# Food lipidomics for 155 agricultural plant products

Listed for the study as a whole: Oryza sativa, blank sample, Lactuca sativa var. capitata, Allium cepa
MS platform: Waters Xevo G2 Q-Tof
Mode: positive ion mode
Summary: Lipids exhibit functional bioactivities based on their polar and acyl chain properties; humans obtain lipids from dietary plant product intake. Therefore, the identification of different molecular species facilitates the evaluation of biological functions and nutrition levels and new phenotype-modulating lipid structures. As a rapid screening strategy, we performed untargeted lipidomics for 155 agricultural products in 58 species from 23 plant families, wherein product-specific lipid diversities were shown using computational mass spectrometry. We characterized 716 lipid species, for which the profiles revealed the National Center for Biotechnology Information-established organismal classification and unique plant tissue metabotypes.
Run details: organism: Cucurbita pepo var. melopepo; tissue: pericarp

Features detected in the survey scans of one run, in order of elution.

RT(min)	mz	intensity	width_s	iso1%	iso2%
5.91	856.595	8.4e2	8	-	-
5.91	690.512	8.1e2	7	-	-
5.91	692.660	3.8e2	9	-	-
5.91	392.286	3.3e2	12	-	-
5.91	171.153	2.8e2	11	-	-
5.94	757.556	1.2e3	26	-	-
5.94	810.622	1.1e3	17	-	-
5.94	810.583	5.6e2	13	-	-
5.94	839.690	5.1e2	16	-	-
5.94	825.638	5.0e2	12	-	-
5.94	801.601	4.6e2	10	-	-
5.94	207.160	3.1e2	22	-	-
5.94	782.581	2.9e2	23	-	-
5.97	839.665	8.0e2	10	-	-
5.97	977.745	7.1e2	4	-	-
5.97	845.626	4.6e2	7	-	-
5.97	909.725	2.8e2	11	-	-
5.97	853.691	2.6e2	5	-	-
5.99	870.700	7.0e2	18	-	-
5.99	190.957	6.4e2	10	-	-
5.99	554.461	4.3e2	8	-	-
5.99	857.613	3.4e2	12	-	-
6.01	758.562	1.3e3	6	-	-
6.01	1060.798	1.3e3	4	59	-
6.01	980.758	1.0e3	7	-	-
6.01	1003.763	1.0e3	17	-	-
6.01	888.730	4.7e2	6	-	-
6.01	884.606	3.4e2	11	-	-
6.03	836.645	1.4e3	6	-	-
6.03	170.130	9.2e2	12	-	-
6.03	850.621	6.7e2	7	-	-
6.03	899.672	4.6e2	10	-	-
6.04	892.534	5.5e2	18	-	-
6.04	1003.781	5.3e2	10	-	-
6.06	209.084	3.2e2	17	-	-
6.08	872.356	1.2e3	10	-	-
6.08	894.520	6.2e2	10	-	-
6.08	690.512	5.5e2	31	-	-
6.08	784.656	4.0e2	13	-	-
6.11	689.504	6.3e2	9	-	-
